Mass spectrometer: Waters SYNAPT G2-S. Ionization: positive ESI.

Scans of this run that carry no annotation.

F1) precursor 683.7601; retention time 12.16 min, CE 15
	147.064|12
	207.032|29
	208.031|14
	221.082|25
	221.087|19
	267.000|25
	281.049|18
	324.986|14
	341.018|100
	342.019|27
	343.013|15
	355.069|37
	429.089|43
	430.085|12
	431.086|12
	581.706|10
	654.734|10
	655.247|12

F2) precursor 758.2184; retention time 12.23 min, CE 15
	147.066|18
	149.044|10
	207.031|18
	221.085|30
	266.998|13
	281.051|100
	282.050|20
	282.057|8
	283.048|7
	326.962|12
	341.018|33
	342.017|14
	355.069|16
	415.038|11
	429.084|12
	431.088|6
	503.106|7
	758.214|6

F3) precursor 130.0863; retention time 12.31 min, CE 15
	106.427|49
	128.057|100

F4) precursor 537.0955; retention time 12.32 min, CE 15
	130.048|11
	136.062|100
	137.068|8
	231.043|17
	259.113|7
	264.135|7
	281.056|21
	282.052|9
	283.048|11
	293.095|11
	382.871|9
	401.267|14
	428.036|13
	437.151|13
	465.907|7
	508.000|11
	508.283|7
	524.263|7

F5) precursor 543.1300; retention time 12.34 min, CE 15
	134.976|1
	141.103|1
	196.826|1
	209.897|1
	230.053|1
	270.765|2
	281.175|1
	302.170|1
	364.120|1
	401.087|1
	402.048|1
	411.771|1
	420.209|1
	459.016|1
	483.111|1
	493.572|1
	525.202|1
	543.129|100

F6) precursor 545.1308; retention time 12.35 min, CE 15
	124.086|7
	133.060|7
	140.122|12
	212.120|8
	262.720|9
	276.199|8
	280.874|7
	305.139|7
	346.257|8
	351.165|9
	418.051|9
	446.740|8
	471.245|7
	482.948|11
	497.555|10
	523.813|12
	541.111|12
	545.130|100

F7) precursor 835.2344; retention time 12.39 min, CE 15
	207.031|36
	221.085|47
	222.085|23
	223.081|26
	267.002|18
	268.994|23
	281.051|99
	282.051|41
	283.043|22
	283.049|23
	328.960|17
	355.067|100
	356.067|90
	357.065|84
	357.072|28
	358.068|35
	417.033|25
	835.245|18

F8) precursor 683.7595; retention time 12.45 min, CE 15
	147.065|23
	147.093|14
	207.032|23
	221.085|33
	250.970|12
	266.999|22
	281.049|17
	281.056|10
	324.986|12
	341.016|100
	342.017|43
	343.013|10
	355.069|27
	356.069|20
	429.086|21
	430.090|15
	581.701|17
	655.243|12

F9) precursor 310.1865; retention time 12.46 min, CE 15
	133.077|42
	135.092|3
	161.071|29
	162.103|3
	178.097|100
	179.100|10
	207.124|7
	251.113|49
	252.116|3

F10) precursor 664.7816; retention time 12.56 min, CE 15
	147.092|100
	148.095|12
	359.099|17
	456.720|10
	457.219|4
	606.272|3
	635.756|6
	635.769|21
	636.270|19
	636.772|6
	664.784|4

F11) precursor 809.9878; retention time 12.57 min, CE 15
	120.081|95
	129.102|100
	197.127|56
	217.133|72
	556.918|51
	619.675|58
	684.542|47
	695.029|48
	718.632|56
	766.400|47
	776.535|49
	787.551|50
	788.731|49
	789.017|67
	803.932|61
	804.282|57
	804.728|59
	805.998|66

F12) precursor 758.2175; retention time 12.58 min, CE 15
	147.066|19
	149.045|6
	207.032|16
	221.085|20
	267.001|9
	281.051|100
	282.052|23
	283.046|9
	326.964|17
	327.967|6
	341.018|29
	342.019|7
	355.069|17
	356.070|6
	415.035|14
	429.091|11
	503.102|12
	758.213|6

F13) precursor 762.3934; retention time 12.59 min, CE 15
	129.102|68
	221.087|44
	226.120|48
	281.053|100
	282.055|73
	283.042|42
	283.052|54
	284.048|52
	327.965|41
	343.008|45
	534.286|44
	661.671|42
	663.742|51
	739.202|80
	741.375|42
	747.817|58
	749.955|53
	750.391|54

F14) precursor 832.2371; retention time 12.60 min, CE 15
	147.065|12
	207.028|7
	207.033|19
	221.084|41
	266.998|31
	281.051|63
	282.049|11
	282.057|6
	326.966|12
	341.018|37
	342.021|10
	355.069|100
	356.071|30
	357.066|16
	415.032|10
	429.087|8
	430.087|8
	832.235|13

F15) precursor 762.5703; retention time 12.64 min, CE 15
	120.080|56
	141.060|26
	217.134|29
	226.119|29
	281.049|100
	282.055|27
	283.051|58
	341.013|33
	343.014|27
	622.304|24
	655.931|24
	661.765|25
	695.637|26
	729.668|35
	734.381|33
	747.957|33
	755.817|28
	760.561|28

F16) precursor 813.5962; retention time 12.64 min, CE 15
	120.081|76
	129.100|100
	184.071|89
	337.188|60
	364.662|64
	573.823|57
	621.281|61
	735.233|63
	736.886|87
	748.385|85
	777.069|79
	778.395|59
	788.166|66
	788.681|79
	792.267|63
	795.467|66
	808.089|69
	810.712|94

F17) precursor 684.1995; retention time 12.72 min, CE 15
	147.066|18
	207.032|29
	221.085|43
	222.082|17
	266.993|13
	267.001|28
	281.051|32
	283.049|9
	324.979|12
	341.016|100
	342.016|38
	343.013|29
	355.069|35
	356.072|13
	429.088|50
	430.081|13
	430.090|16
	431.083|14

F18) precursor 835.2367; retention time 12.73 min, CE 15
	147.066|60
	148.069|33
	207.031|44
	221.082|91
	222.087|46
	267.001|32
	268.999|44
	281.052|100
	282.052|85
	283.042|39
	283.049|36
	343.015|42
	355.065|72
	355.074|52
	356.068|79
	357.061|46
	357.070|65
	835.238|46

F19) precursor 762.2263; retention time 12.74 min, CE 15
	120.079|38
	159.093|32
	207.034|35
	266.995|36
	268.995|32
	281.050|78
	281.055|53
	282.048|58
	283.049|100
	327.964|35
	341.019|47
	343.008|41
	343.015|57
	357.071|36
	429.239|29
	431.081|33
	667.097|43
	760.583|36

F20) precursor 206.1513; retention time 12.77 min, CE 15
	100.073|17
	107.082|42
	108.093|9
	109.073|9
	121.130|9
	125.919|13
	142.011|15
	147.879|12
	148.074|9
	162.088|11
	162.093|15
	176.108|41
	177.114|29
	178.124|42
	192.133|16
	192.139|100
	193.141|38
	193.151|12

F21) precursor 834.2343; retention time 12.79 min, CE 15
	207.031|18
	208.035|18
	221.084|49
	266.998|34
	268.994|18
	281.051|100
	282.048|21
	283.048|42
	326.964|18
	341.014|36
	342.013|19
	355.068|91
	356.068|82
	357.067|47
	798.897|18
	823.899|22
	824.709|18
	834.232|38

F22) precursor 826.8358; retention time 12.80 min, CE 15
	110.070|60
	120.081|75
	136.076|45
	262.137|55
	642.077|56
	672.776|45
	738.986|49
	772.505|90
	777.006|61
	783.290|100
	792.225|56
	794.150|63
	808.971|72
	810.182|50
	811.570|64
	812.387|51
	813.099|74
	824.839|45

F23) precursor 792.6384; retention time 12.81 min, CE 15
	120.080|100
	136.075|65
	501.257|36
	571.977|38
	589.930|36
	646.357|37
	738.820|67
	750.219|63
	763.019|39
	763.861|36
	764.688|42
	773.374|57
	774.387|36
	776.582|36
	777.443|39
	779.205|70
	789.220|83
	789.620|51

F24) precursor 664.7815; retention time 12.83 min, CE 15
	147.092|100
	147.115|6
	148.092|5
	148.097|5
	271.708|5
	276.910|6
	294.067|14
	295.148|5
	298.069|7
	359.097|15
	359.107|7
	389.084|5
	440.202|5
	496.277|6
	581.723|7
	635.768|23
	636.265|15
	636.768|7

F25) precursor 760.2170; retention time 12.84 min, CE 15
	147.065|42
	207.033|24
	221.084|35
	281.050|100
	282.050|43
	282.057|16
	283.046|18
	283.053|16
	284.051|12
	326.966|17
	327.965|16
	341.016|37
	343.011|19
	343.019|12
	417.030|14
	431.084|18
	505.106|21
	748.371|16

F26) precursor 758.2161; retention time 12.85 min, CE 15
	147.066|24
	149.045|8
	207.032|18
	221.085|28
	266.998|12
	281.051|100
	282.051|32
	283.048|14
	326.964|13
	341.017|41
	342.017|15
	343.012|10
	355.067|11
	415.029|9
	415.039|7
	503.108|12
	758.206|7
	758.224|8

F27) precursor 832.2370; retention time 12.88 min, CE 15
	147.065|17
	207.031|15
	221.084|52
	222.086|8
	266.998|26
	281.050|74
	282.053|18
	283.046|10
	326.969|12
	341.017|34
	342.015|10
	355.069|100
	356.066|25
	357.066|16
	400.984|7
	415.041|7
	429.092|9
	832.238|21

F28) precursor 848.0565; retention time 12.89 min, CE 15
	129.101|79
	155.081|96
	673.825|76
	764.828|95
	799.414|77
	801.497|83
	803.708|68
	807.239|80
	808.433|96
	810.015|88
	827.142|88
	837.407|84
	838.432|67
	840.371|100
	841.201|72
	843.220|96
	844.298|71
	846.461|92

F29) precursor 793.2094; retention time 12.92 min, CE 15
	120.081|100
	129.101|46
	136.073|38
	136.078|28
	501.659|33
	587.450|30
	646.181|28
	665.150|34
	670.714|32
	722.407|34
	723.208|37
	762.872|32
	768.840|76
	777.384|69
	779.268|30
	780.274|35
	785.384|37
	789.853|33

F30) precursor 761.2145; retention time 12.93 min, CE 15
	120.079|15
	147.066|29
	148.068|20
	207.030|34
	208.032|22
	221.083|28
	222.085|27
	281.051|100
	282.050|64
	283.048|69
	284.048|14
	328.963|14
	341.016|32
	342.017|38
	343.012|19
	343.019|15
	415.035|21
	759.552|18

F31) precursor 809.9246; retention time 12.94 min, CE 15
	120.080|85
	125.071|57
	259.084|56
	561.336|50
	622.752|45
	694.146|46
	696.213|69
	706.806|60
	736.508|55
	737.268|57
	756.329|51
	756.851|57
	763.066|43
	783.685|88
	783.871|48
	788.560|56
	808.401|100
	808.418|73

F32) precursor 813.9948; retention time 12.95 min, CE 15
	120.080|89
	121.087|54
	659.083|51
	662.940|69
	665.359|62
	727.537|100
	737.025|93
	740.711|49
	742.362|51
	760.561|69
	770.881|49
	773.894|51
	778.128|54
	787.643|51
	787.702|58
	791.251|74
	791.380|61
	811.893|52

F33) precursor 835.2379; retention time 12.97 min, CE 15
	146.123|31
	221.084|35
	258.947|27
	266.998|42
	281.049|67
	282.050|45
	283.049|55
	355.068|100
	356.069|77
	357.065|47
	762.330|36
	783.783|31
	798.667|23
	807.416|23
	810.096|28
	828.469|28
	831.509|38
	831.958|30

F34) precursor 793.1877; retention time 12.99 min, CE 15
	129.102|42
	284.120|52
	396.283|34
	656.712|37
	670.725|40
	677.822|36
	691.717|39
	715.349|54
	717.075|46
	719.125|43
	722.376|31
	735.351|33
	738.993|62
	773.957|32
	789.007|38
	790.397|40
	793.177|100
	793.197|53

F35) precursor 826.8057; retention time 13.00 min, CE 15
	129.104|62
	136.073|62
	540.576|69
	704.628|47
	707.987|72
	730.583|49
	772.007|49
	782.823|56
	783.189|100
	785.620|71
	787.269|52
	796.858|75
	802.788|48
	805.818|49
	809.890|51
	811.036|53
	817.859|69
	824.861|100

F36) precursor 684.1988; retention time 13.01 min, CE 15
	147.065|20
	149.049|8
	207.034|32
	221.085|41
	223.083|11
	266.997|16
	268.000|12
	281.048|14
	324.987|14
	341.017|100
	342.015|16
	342.023|11
	343.013|19
	355.067|35
	355.075|10
	429.086|40
	430.087|14
	431.086|9

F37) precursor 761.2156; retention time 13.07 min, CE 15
	120.082|29
	147.064|28
	148.066|23
	207.032|34
	221.082|45
	281.053|98
	282.052|100
	283.046|88
	284.052|28
	326.965|24
	327.968|25
	342.023|25
	354.373|25
	505.106|25
	657.342|26
	692.393|24
	701.132|65
	737.501|29

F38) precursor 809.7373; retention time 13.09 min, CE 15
	129.103|71
	218.134|37
	238.115|38
	266.151|44
	276.104|39
	281.175|41
	460.298|41
	647.943|60
	726.647|38
	739.936|46
	744.627|37
	749.315|56
	754.325|50
	767.857|100
	775.405|76
	780.290|52
	802.674|37
	807.975|38

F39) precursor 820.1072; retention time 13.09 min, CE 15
	110.071|64
	129.102|58
	504.232|74
	542.573|48
	653.711|69
	698.029|53
	737.996|63
	754.647|45
	763.404|75
	767.284|64
	769.901|61
	778.677|47
	788.868|45
	803.421|44
	807.567|51
	809.009|60
	814.128|59
	818.198|100

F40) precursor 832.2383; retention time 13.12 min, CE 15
	147.065|17
	207.030|23
	221.084|58
	222.083|15
	266.998|26
	281.050|61
	282.051|17
	326.962|18
	341.016|21
	355.069|100
	356.068|16
	357.063|16
	400.982|10
	415.034|9
	724.962|8
	764.689|9
	809.394|7
	832.243|13

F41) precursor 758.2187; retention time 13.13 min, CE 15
	147.065|28
	207.032|23
	221.084|34
	266.998|11
	281.050|100
	282.053|28
	283.047|13
	326.963|21
	327.963|7
	341.016|47
	342.018|18
	343.015|8
	355.071|19
	415.033|13
	429.085|12
	430.088|7
	503.109|8
	758.224|8

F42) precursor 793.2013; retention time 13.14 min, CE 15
	129.102|34
	582.695|21
	627.650|21
	652.801|40
	687.836|19
	709.254|26
	712.354|18
	717.020|19
	726.373|21
	735.359|19
	735.653|23
	752.092|19
	769.672|32
	773.184|20
	786.406|20
	789.794|22
	791.416|26
	793.200|100

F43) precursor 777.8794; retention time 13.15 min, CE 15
	129.103|41
	242.278|33
	339.203|39
	530.427|32
	540.984|43
	546.514|47
	566.444|33
	595.051|33
	635.183|46
	693.207|50
	718.017|35
	721.483|39
	753.707|53
	759.838|100
	761.700|38
	767.390|44
	774.633|30
	776.126|31

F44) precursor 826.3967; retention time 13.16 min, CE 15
	129.102|64
	146.190|69
	218.212|100
	321.138|46
	560.278|44
	601.310|43
	732.224|58
	755.381|57
	758.151|48
	762.171|51
	763.463|44
	790.703|49
	804.781|58
	806.663|67
	818.206|86
	819.260|65
	822.736|78
	824.480|65

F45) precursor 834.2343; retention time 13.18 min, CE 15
	207.031|27
	221.084|78
	222.084|28
	266.998|34
	268.996|19
	281.050|55
	282.048|29
	282.054|28
	283.048|21
	341.018|37
	355.067|100
	356.069|85
	357.064|27
	773.912|56
	795.274|30
	798.510|19
	804.884|22
	814.688|23

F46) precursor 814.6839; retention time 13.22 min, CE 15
	110.069|43
	120.081|49
	342.158|41
	482.222|36
	572.296|32
	617.328|31
	647.102|40
	673.670|44
	689.861|33
	722.346|39
	750.899|38
	758.794|100
	763.626|32
	778.904|39
	783.711|49
	788.376|92
	792.886|40
	811.013|43

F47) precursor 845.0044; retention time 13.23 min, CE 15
	127.086|47
	129.104|60
	553.139|64
	662.329|67
	694.334|100
	707.393|86
	758.364|60
	758.792|47
	782.558|51
	797.424|91
	809.172|54
	830.394|48
	831.391|71
	839.162|52
	840.078|72
	840.377|46
	842.724|65
	843.394|81

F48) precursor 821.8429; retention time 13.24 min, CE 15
	217.132|39
	306.167|43
	384.186|40
	506.307|38
	618.515|39
	680.686|44
	680.913|44
	689.682|45
	694.899|40
	748.166|74
	764.360|44
	775.028|88
	787.030|51
	795.897|41
	802.421|65
	802.922|100
	814.376|44
	817.381|68

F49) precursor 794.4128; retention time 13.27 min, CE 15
	110.073|36
	129.102|27
	181.095|23
	343.676|30
	345.182|23
	559.732|25
	645.375|18
	682.946|27
	699.566|17
	719.852|24
	739.606|18
	750.376|22
	765.360|20
	788.445|17
	790.374|21
	790.799|26
	794.406|39
	794.423|100

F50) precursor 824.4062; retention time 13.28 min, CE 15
	110.071|100
	120.082|58
	129.102|61
	136.074|68
	193.879|85
	297.269|69
	515.790|59
	531.600|80
	602.838|76
	716.009|71
	726.360|79
	749.703|79
	803.182|59
	805.851|65
	817.362|59
	817.888|59
	821.332|64
	822.495|73

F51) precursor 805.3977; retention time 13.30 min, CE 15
	129.103|80
	449.059|91
	486.743|73
	575.289|53
	647.136|56
	667.309|83
	695.124|52
	697.504|58
	705.865|65
	725.349|55
	736.730|58
	748.520|82
	761.429|70
	764.366|62
	783.238|60
	787.796|100
	788.651|64
	805.392|94

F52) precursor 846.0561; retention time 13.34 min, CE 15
	155.081|50
	255.227|52
	703.970|65
	751.672|100
	772.391|69
	781.981|94
	782.603|59
	782.958|53
	791.119|56
	794.545|49
	803.072|51
	807.647|53
	839.669|58
	840.803|70
	841.656|61
	841.777|48
	843.211|56
	844.442|87

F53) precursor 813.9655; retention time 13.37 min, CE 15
	110.070|100
	623.618|75
	635.995|71
	674.708|74
	704.773|60
	707.121|79
	753.321|73
	758.727|61
	764.645|66
	791.807|73
	800.889|81
	802.134|64
	805.383|83
	806.167|71
	807.498|80
	808.490|71
	811.709|85
	812.399|76

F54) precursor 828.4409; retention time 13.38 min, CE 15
	120.082|67
	169.102|65
	281.049|64
	341.016|76
	355.066|62
	355.071|100
	642.840|55
	643.966|56
	686.779|46
	712.420|52
	724.603|66
	732.358|75
	776.984|66
	781.903|46
	808.219|57
	809.934|87
	825.424|60
	828.437|62

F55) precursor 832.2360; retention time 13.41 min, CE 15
	147.066|24
	158.809|12
	171.927|12
	207.033|19
	221.085|57
	266.998|46
	267.997|14
	281.050|90
	282.050|20
	341.012|15
	341.019|22
	355.069|100
	356.069|53
	357.065|23
	400.986|12
	415.039|10
	795.787|10
	816.010|10

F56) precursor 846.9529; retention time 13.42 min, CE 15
	110.070|37
	336.974|100
	400.186|37
	691.374|40
	694.617|38
	723.333|39
	727.133|32
	771.580|40
	780.409|32
	786.337|53
	789.718|45
	801.443|35
	815.388|42
	829.402|34
	830.405|32
	831.383|49
	836.065|59
	836.470|62

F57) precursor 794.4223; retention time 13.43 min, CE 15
	136.074|9
	171.114|7
	181.096|8
	252.132|8
	337.031|12
	551.867|8
	626.659|8
	698.871|7
	709.687|7
	716.344|8
	724.599|7
	767.987|8
	769.974|7
	772.532|9
	773.417|9
	779.261|10
	785.909|11
	794.415|100

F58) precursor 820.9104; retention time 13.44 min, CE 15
	110.071|95
	591.266|65
	683.527|77
	720.694|69
	723.210|71
	727.857|69
	729.851|66
	751.056|57
	762.984|60
	763.573|100
	771.783|93
	781.977|59
	783.270|66
	787.869|79
	814.120|72
	816.242|59
	817.184|97
	817.711|89

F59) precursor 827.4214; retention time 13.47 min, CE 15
	110.071|47
	113.959|88
	117.117|33
	139.819|42
	195.040|32
	202.831|33
	223.019|42
	320.777|34
	324.085|30
	537.960|38
	734.013|30
	771.673|100
	784.130|31
	802.687|33
	810.935|74
	811.638|43
	817.064|60
	817.860|93

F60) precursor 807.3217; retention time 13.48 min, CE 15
	110.073|83
	302.898|67
	326.050|72
	337.151|78
	342.763|68
	348.163|64
	562.804|58
	624.310|61
	719.953|90
	737.741|72
	747.065|64
	773.089|84
	775.119|57
	778.501|100
	789.771|76
	801.098|60
	802.916|90
	804.806|86

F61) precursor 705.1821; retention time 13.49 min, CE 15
	129.104|4
	155.118|3
	200.244|3
	215.153|3
	221.129|6
	273.921|4
	290.161|3
	333.706|6
	376.842|4
	379.170|3
	622.086|5
	658.092|3
	665.905|6
	673.462|4
	676.545|3
	692.623|3
	699.168|5
	705.182|100

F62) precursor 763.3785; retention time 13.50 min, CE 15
	118.067|54
	130.050|69
	281.052|100
	283.052|67
	284.049|86
	585.810|88
	621.449|53
	625.059|70
	704.362|59
	725.283|84
	734.663|97
	742.729|68
	749.408|72
	749.906|73
	752.636|95
	755.861|63
	756.387|54
	763.379|63

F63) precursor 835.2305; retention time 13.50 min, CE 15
	110.071|60
	207.032|32
	222.086|27
	223.084|27
	266.998|32
	281.050|52
	283.050|60
	341.018|22
	355.072|59
	356.072|28
	357.069|100
	417.034|40
	553.514|24
	756.224|22
	765.541|22
	816.985|24
	817.381|46
	826.232|25

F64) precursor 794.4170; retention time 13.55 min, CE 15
	129.103|20
	139.848|10
	140.152|9
	153.059|10
	181.099|11
	193.824|10
	226.741|13
	456.547|11
	681.480|12
	682.757|14
	691.695|16
	737.729|17
	743.164|10
	751.870|9
	756.374|11
	785.902|12
	786.413|17
	794.409|100

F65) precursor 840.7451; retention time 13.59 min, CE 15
	110.072|59
	129.101|88
	408.207|62
	698.341|56
	749.398|48
	753.997|63
	756.420|80
	760.725|53
	764.530|51
	784.052|50
	796.883|50
	803.635|64
	815.398|66
	833.881|77
	834.111|72
	835.949|100
	836.421|65
	839.236|90

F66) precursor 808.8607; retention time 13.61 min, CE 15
	105.883|55
	110.070|59
	112.047|44
	129.103|100
	176.781|75
	188.061|47
	302.708|49
	653.622|51
	700.037|63
	738.564|46
	740.896|45
	770.402|49
	782.068|49
	784.732|55
	788.127|79
	795.984|50
	801.783|44
	808.855|96

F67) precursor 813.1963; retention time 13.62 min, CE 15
	387.727|72
	552.247|33
	604.540|40
	623.326|34
	686.006|33
	727.577|35
	751.374|48
	760.658|32
	764.731|51
	766.600|100
	775.934|42
	779.341|33
	780.406|46
	786.598|34
	787.662|35
	806.517|40
	809.265|50
	810.846|40

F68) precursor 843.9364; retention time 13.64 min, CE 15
	110.071|78
	129.102|100
	636.653|52
	639.306|93
	650.914|43
	675.364|55
	724.615|47
	738.631|49
	749.147|56
	773.379|45
	774.864|53
	797.025|56
	802.151|45
	804.139|58
	828.574|50
	832.595|77
	838.679|46
	843.930|44

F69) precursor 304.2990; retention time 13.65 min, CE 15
	120.066|5
	137.094|5
	161.119|5
	174.130|5
	212.237|100
	212.241|39
	213.243|6
	218.916|7
	219.098|6
	235.149|5
	262.175|11
	272.160|7
	273.161|5
	287.171|7
	289.224|5
	293.124|7
	298.065|17
	304.297|70

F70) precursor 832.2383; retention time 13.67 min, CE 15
	105.064|15
	130.003|16
	147.065|33
	155.859|15
	207.030|16
	221.083|28
	266.999|29
	281.049|86
	341.015|31
	355.068|100
	356.069|40
	357.067|22
	400.977|17
	783.362|15
	798.766|30
	806.510|18
	809.637|19
	830.154|20

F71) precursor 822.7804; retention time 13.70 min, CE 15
	110.072|99
	129.104|89
	130.052|58
	136.064|52
	254.149|52
	479.217|95
	653.277|78
	657.137|59
	720.638|89
	735.038|65
	737.907|100
	739.324|59
	778.165|49
	779.224|63
	780.714|50
	782.586|84
	794.404|49
	807.013|96

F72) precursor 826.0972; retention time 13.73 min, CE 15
	110.073|86
	130.050|64
	397.466|63
	607.289|61
	648.329|63
	699.938|49
	752.878|88
	755.180|48
	790.369|59
	801.387|47
	804.390|47
	804.614|66
	812.600|55
	813.589|47
	820.295|79
	822.178|53
	823.897|100
	826.096|72

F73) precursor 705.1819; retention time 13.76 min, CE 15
	110.071|1
	129.102|1
	153.965|1
	201.907|1
	645.159|1
	680.334|1
	705.182|100

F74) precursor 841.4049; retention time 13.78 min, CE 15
	110.070|77
	129.102|81
	130.051|90
	752.379|84
	752.977|56
	797.374|48
	799.761|64
	803.496|63
	806.552|51
	810.302|60
	817.356|46
	821.320|100
	822.834|48
	827.917|67
	828.331|55
	832.501|45
	834.424|45
	841.404|75
